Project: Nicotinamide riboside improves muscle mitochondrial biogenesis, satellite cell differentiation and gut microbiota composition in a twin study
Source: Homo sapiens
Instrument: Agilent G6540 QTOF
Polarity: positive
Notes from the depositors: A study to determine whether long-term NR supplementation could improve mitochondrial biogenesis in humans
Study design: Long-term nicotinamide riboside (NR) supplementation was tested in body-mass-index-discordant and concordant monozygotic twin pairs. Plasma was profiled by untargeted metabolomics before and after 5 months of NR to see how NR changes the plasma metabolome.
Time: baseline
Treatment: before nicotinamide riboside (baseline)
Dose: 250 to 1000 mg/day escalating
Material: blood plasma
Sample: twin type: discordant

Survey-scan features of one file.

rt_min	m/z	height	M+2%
3.61	618.442	4.9e2	-
3.61	194.065	4.6e2	-
3.61	524.376	4.1e2	-
3.61	290.285	4.1e2	-
3.61	281.000	4.1e2	-
3.61	369.381	3.9e2	-
3.62	226.182	7.5e2	-
3.62	798.780	6.2e2	-
3.62	222.113	5.8e2	-
3.62	316.322	5.6e2	-
3.62	384.387	5.5e2	-
3.62	659.515	4.2e2	-
3.62	181.169	3.8e2	-
3.63	196.023	8.0e2	-
3.63	817.713	7.3e2	-
3.63	333.302	7.2e2	-
3.63	251.183	5.4e2	-
3.63	172.851	4.2e2	-
3.64	496.420	2.1e3	-
3.64	395.356	1.2e3	-
3.64	122.081	1.1e3	-
3.64	396.645	7.0e2	-
3.64	199.063	6.0e2	-
3.64	376.097	4.9e2	-
3.64	440.383	3.8e2	-
3.65	122.095	1.0e3	-
3.65	244.787	7.2e2	-
3.65	246.784	7.1e2	-
3.65	272.236	6.5e2	-
3.65	256.175	5.4e2	-
3.65	280.235	4.3e2	-
3.65	454.370	4.2e2	-
3.67	707.491	9.3e2	-
3.67	350.111	7.0e2	-
3.67	181.133	5.5e2	-
3.67	392.651	4.8e2	-
3.67	794.781	4.5e2	-
3.67	213.146	4.2e2	-
3.67	679.506	3.9e2	-
3.68	424.363	2.2e3	-
3.68	273.049	1.2e3	-
3.68	923.016	5.0e2	-
3.68	155.118	4.0e2	-
3.69	131.117	1.1e3	-
3.69	571.460	9.3e2	-
3.69	234.222	8.4e2	-
3.69	142.098	4.6e2	-
3.69	354.345	4.4e2	-
3.69	538.537	4.3e2	-
3.69	242.219	4.1e2	-
3.70	162.058	1.2e3	-
3.70	320.716	1.1e3	-
3.70	469.392	9.4e2	-
3.70	375.098	7.6e2	-
3.70	170.854	5.9e2	-
3.70	585.352	5.8e2	-
3.70	288.229	5.5e2	-
3.70	688.512	4.1e2	-
3.71	145.031	9.1e2	-
3.71	402.097	7.3e2	-
3.72	96.922	9.9e2	-
3.72	226.182	6.1e2	-
3.72	119.089	6.0e2	-
3.72	114.090	4.4e2	-
3.73	227.175	1.2e3	-
3.73	702.534	5.1e2	-
3.73	210.160	4.5e2	-
3.73	281.089	4.3e2	-
3.73	585.472	4.1e2	-
3.73	454.605	3.8e2	-
3.75	628.495	7.9e2	-
3.75	322.287	5.5e2	-
3.75	347.315	5.0e2	-
3.76	286.129	1.4e3	-
3.76	600.468	1.3e3	-
3.76	428.339	7.4e2	-
3.76	202.918	4.1e2	-
3.77	164.074	2.3e3	-
3.77	272.232	5.0e2	-
3.78	428.383	6.2e2	-
3.78	172.097	5.8e2	-
3.78	322.711	5.3e2	-
3.78	174.126	4.3e2	-
3.79	147.048	1.3e3	-
3.79	658.510	9.0e2	-
3.79	109.076	5.8e2	-
3.79	290.287	5.0e2	-
3.79	133.104	4.0e2	-
3.79	325.201	4.0e2	-
3.79	208.133	3.8e2	-
3.80	262.253	5.5e2	-
3.80	365.344	5.1e2	-
3.80	358.095	4.0e2	-
3.80	312.158	3.8e2	-
3.81	228.196	2.1e3	-
3.81	614.483	1.7e3	-
3.81	537.535	1.0e3	-
3.81	203.063	6.2e2	-
3.81	251.185	4.8e2	-
3.81	372.271	3.9e2	-
3.82	285.298	6.9e2	-
3.82	391.342	6.7e2	-
3.82	195.149	4.6e2	-
3.82	213.195	4.3e2	-
3.83	483.408	1.4e3	-
3.83	226.159	1.2e3	-
3.83	584.474	1.0e3	-
3.83	288.225	5.0e2	-
3.83	176.143	4.2e2	-
3.84	322.283	5.6e2	-
3.84	440.388	4.7e2	-
3.84	385.348	4.3e2	-
3.84	141.102	4.2e2	-
3.85	540.446	1.5e3	-
3.85	242.224	5.6e2	-
3.85	672.523	5.1e2	-
3.85	139.051	5.0e2	-
3.86	308.294	1.4e3	-
3.86	409.370	8.2e2	-
3.86	81.988	4.3e2	-
3.87	175.108	2.2e3	-
3.87	464.192	8.6e2	-
3.87	213.142	4.8e2	-
3.87	601.472	3.9e2	-
3.88	351.329	9.3e2	-
3.88	243.135	5.2e2	-
3.88	195.187	4.7e2	-
3.88	182.058	3.9e2	-
3.89	512.415	1.9e3	-
3.90	565.565	6.6e2	-
3.90	257.222	5.9e2	-
3.90	309.297	4.1e2	-
3.91	556.442	1.4e3	-
3.91	158.154	8.7e2	-
3.91	114.055	8.2e2	-
3.91	237.233	5.7e2	-
3.91	166.086	4.7e2	-
3.91	325.200	4.3e2	-
3.91	141.065	4.0e2	-
3.91	585.478	3.9e2	-
3.92	350.326	2.2e3	-
3.92	380.337	2.1e3	-
3.92	364.341	1.4e3	-
3.92	664.457	1.2e3	-
3.92	453.398	8.5e2	-
3.92	243.288	7.1e2	-
3.92	354.338	4.4e2	-
3.93	288.290	1.9e3	-
3.93	312.325	9.8e2	-
3.93	336.314	9.2e2	-
3.93	428.338	8.9e2	-
3.93	181.170	6.4e2	-
3.93	200.130	6.3e2	-
3.93	334.306	5.3e2	-
3.93	358.095	5.2e2	-
3.93	114.092	4.6e2	-
3.93	167.154	3.9e2	-
3.94	199.130	8.0e2	-
3.94	557.443	5.8e2	-
3.94	281.090	4.9e2	-
3.94	210.162	4.1e2	-
3.94	206.190	3.8e2	-
3.95	663.454	1.9e3	-
3.95	425.366	9.9e2	-
3.95	322.285	7.5e2	-
3.95	199.180	5.4e2	-
3.96	316.321	6.7e2	-
3.97	124.087	2.1e3	-
3.97	381.341	6.7e2	-
3.97	319.283	4.3e2	-
3.98	122.062	1.5e3	-
3.98	439.382	1.5e3	-
3.98	300.201	5.2e2	-
3.98	157.170	4.6e2	-
3.98	356.077	4.6e2	-
3.98	256.178	3.9e2	-
3.99	290.284	5.5e2	-
3.99	126.110	3.9e2	-
4.00	428.388	4.7e2	-
4.00	708.497	4.5e2	-
4.01	211.146	4.0e2	-
4.02	378.324	6.3e2	-
4.02	453.343	4.8e2	-
4.02	256.174	4.1e2	-
4.03	280.240	5.9e2	-
4.03	133.075	5.4e2	-
4.04	111.091	5.9e2	-
4.04	213.193	4.0e2	-
4.05	139.123	1.6e3	-
4.05	195.185	6.0e2	-
4.05	262.252	5.9e2	-
4.05	145.031	5.2e2	-
4.05	381.338	4.7e2	-
4.06	273.121	2.1e3	-
4.06	266.223	1.0e3	-
4.06	157.044	8.0e2	-
4.06	153.138	6.5e2	-
4.06	466.373	4.6e2	-
4.06	585.473	4.6e2	-
4.07	628.499	8.4e2	-
4.08	295.210	5.4e2	-
4.08	204.170	4.9e2	-
4.09	541.450	6.9e2	-
4.09	162.058	6.0e2	-
4.09	659.512	4.2e2	-
4.10	227.172	1.2e3	-
4.10	363.308	7.6e2	-
4.10	244.189	6.2e2	-
4.10	185.165	3.8e2	-
4.12	242.222	8.6e2	-
4.12	710.205	4.7e2	-
4.12	365.344	4.4e2	-
4.12	422.346	4.3e2	-
4.12	688.518	4.2e2	-
4.13	663.449	1.3e3	-
4.13	243.289	9.4e2	-
4.13	372.271	3.9e2	-
4.14	223.217	4.6e2	-
4.14	396.355	4.1e2	-
4.15	257.221	5.1e2	-
4.16	175.072	1.4e3	-
4.16	527.434	1.2e3	-
4.16	537.534	1.0e3	-
4.16	155.117	5.8e2	-
4.16	146.091	5.7e2	-
4.16	279.157	3.8e2	-
4.17	615.485	7.4e2	-
4.17	336.313	7.4e2	-
4.17	181.133	6.2e2	-
4.17	175.145	5.0e2	-
4.17	146.118	4.8e2	-
4.17	169.132	4.6e2	-
4.17	199.181	4.4e2	-
4.18	382.377	7.7e2	-
4.18	157.134	6.1e2	-
4.18	188.128	4.8e2	-
4.19	679.509	1.0e3	-
4.19	223.154	4.9e2	-
4.19	453.340	4.8e2	-
4.21	84.081	2.2e3	-
4.21	174.123	7.6e2	-
4.21	251.185	6.3e2	-
4.21	226.190	5.5e2	-
4.21	454.368	5.1e2	-
4.21	171.149	5.0e2	-
4.21	364.307	4.7e2	-
4.22	193.142	8.0e2	-
4.22	126.066	5.2e2	-
4.22	251.154	4.8e2	-
4.23	391.283	1.2e3	-
4.23	258.109	9.8e2	-
4.23	246.108	7.2e2	-
4.23	484.407	4.5e2	-
4.24	149.060	2.0e3	-
4.24	210.050	7.6e2	-
4.24	226.024	7.0e2	-
4.24	312.230	6.5e2	-
4.24	243.135	6.0e2	-
4.24	198.158	4.7e2	-
4.24	364.143	4.5e2	-
4.24	528.434	4.0e2	-
4.25	131.049	2.1e3	-
4.25	828.533	1.1e3	-
4.25	243.206	5.6e2	-
4.25	266.105	4.0e2	-
4.26	210.160	7.1e2	-
4.26	103.053	6.3e2	-
4.26	222.113	6.1e2	-
4.26	343.292	4.2e2	-
4.27	203.064	8.7e2	-
4.28	469.391	7.5e2	-
4.28	202.180	5.2e2	-
4.28	74.096	4.5e2	-
4.29	143.118	1.2e3	-
4.29	384.347	1.1e3	-
4.29	378.323	5.2e2	-
4.29	923.012	4.4e2	-
4.29	127.086	3.8e2	-
4.30	172.100	5.5e2	-
4.31	337.142	1.8e3	-
4.31	794.546	9.8e2	-
4.31	428.337	9.5e2	-
4.31	394.165	9.0e2	-
4.31	312.157	9.0e2	-
4.31	495.236	6.9e2	-
4.31	176.066	5.3e2	-
4.31	483.180	4.8e2	-
4.31	131.161	4.5e2	-
4.31	158.156	4.4e2	-
4.32	129.102	1.1e3	-
4.32	244.191	1.1e3	-
4.32	202.118	9.0e2	-
4.32	447.202	6.6e2	-
4.32	244.263	4.4e2	-
4.32	435.177	4.4e2	-
4.32	385.350	4.2e2	-
4.33	209.138	6.8e2	-
4.33	283.177	5.7e2	-
4.33	153.101	5.0e2	-
4.33	309.297	4.8e2	-
4.34	142.065	1.3e3	-
4.34	199.127	6.0e2	-
4.34	381.339	5.2e2	-
4.34	538.536	4.6e2	-
4.34	139.049	4.2e2	-
4.34	206.191	4.2e2	-
4.34	280.237	3.9e2	-
4.35	130.065	1.8e3	-
4.35	375.099	1.4e3	-
4.35	170.060	1.1e3	-
4.35	408.178	1.1e3	-
4.35	432.118	8.3e2	-
4.35	218.091	8.3e2	-
4.35	256.176	6.7e2	-
4.35	446.134	5.6e2	-
4.35	220.063	5.4e2	-
4.35	346.070	5.1e2	-
4.35	363.307	4.7e2	-
4.35	196.023	3.9e2	-
4.36	143.072	2.2e3	-
4.36	227.079	1.9e3	-
4.36	117.057	1.8e3	-
4.36	192.066	1.3e3	-
4.36	115.054	1.2e3	-
4.36	249.136	1.1e3	-
4.36	541.229	9.6e2	-
4.36	210.092	8.5e2	-
4.36	265.035	8.3e2	-
4.36	157.076	7.9e2	-
4.36	142.097	7.2e2	-
4.36	226.182	6.9e2	-
4.36	475.133	6.7e2	-
4.36	141.102	6.1e2	-
4.36	867.539	5.2e2	-
4.36	145.080	5.1e2	-
4.36	197.128	4.9e2	-
4.36	285.295	4.2e2	-
4.37	176.129	1.3e3	-
4.37	336.317	8.2e2	-
4.37	158.083	5.3e2	-
4.37	196.146	5.2e2	-
4.37	114.091	4.9e2	-
4.37	430.160	4.5e2	-
4.38	115.086	1.3e3	-
4.38	409.372	6.5e2	-
4.38	229.197	6.2e2	-
4.38	281.195	5.2e2	-
4.38	179.126	4.5e2	-
4.39	571.461	9.3e2	-
4.39	359.124	9.1e2	-
4.39	131.164	5.8e2	-
4.39	224.176	4.7e2	-
4.39	454.376	4.4e2	-
4.39	182.134	4.1e2	-
4.40	72.081	1.4e3	-
4.40	168.123	1.1e3	-
4.40	114.065	9.2e2	-
4.40	170.128	7.0e2	-
4.40	344.227	4.7e2	-
4.41	239.149	8.8e2	-
4.41	122.054	7.6e2	-
4.41	316.323	4.7e2	-
4.41	90.935	4.3e2	-
4.41	435.321	4.2e2	-
4.42	237.233	5.4e2	-
4.43	497.421	6.0e2	-
4.44	513.415	6.4e2	-
4.44	381.340	5.9e2	-
4.44	680.511	3.8e2	-
4.44	153.138	3.8e2	-
4.46	59.060	1.1e3	-
4.46	364.339	1.1e3	-
4.46	105.954	9.6e2	-
4.46	227.174	9.5e2	-
4.46	364.307	4.8e2	-
4.46	124.039	4.2e2	-
4.47	272.232	6.9e2	-
4.47	628.492	6.3e2	-
4.47	289.291	4.8e2	-
4.47	89.060	4.4e2	-
4.47	116.071	3.8e2	-
4.48	339.345	1.1e3	-
4.48	382.379	9.7e2	-
4.48	483.408	9.5e2	-
4.48	708.490	5.4e2	-
4.49	263.138	1.2e3	-
4.49	363.311	6.2e2	-
4.49	150.112	4.7e2	-
4.49	172.098	4.0e2	-
4.50	256.175	6.3e2	-
4.50	358.093	4.5e2	-
4.51	114.056	1.3e3	-
4.51	242.220	5.8e2	-
4.52	391.284	1.4e3	-
4.52	378.327	5.0e2	-
4.52	128.081	4.1e2	-
4.53	794.547	8.6e2	-
4.53	158.153	5.8e2	-
4.54	227.169	7.4e2	-
4.54	209.138	6.4e2	-
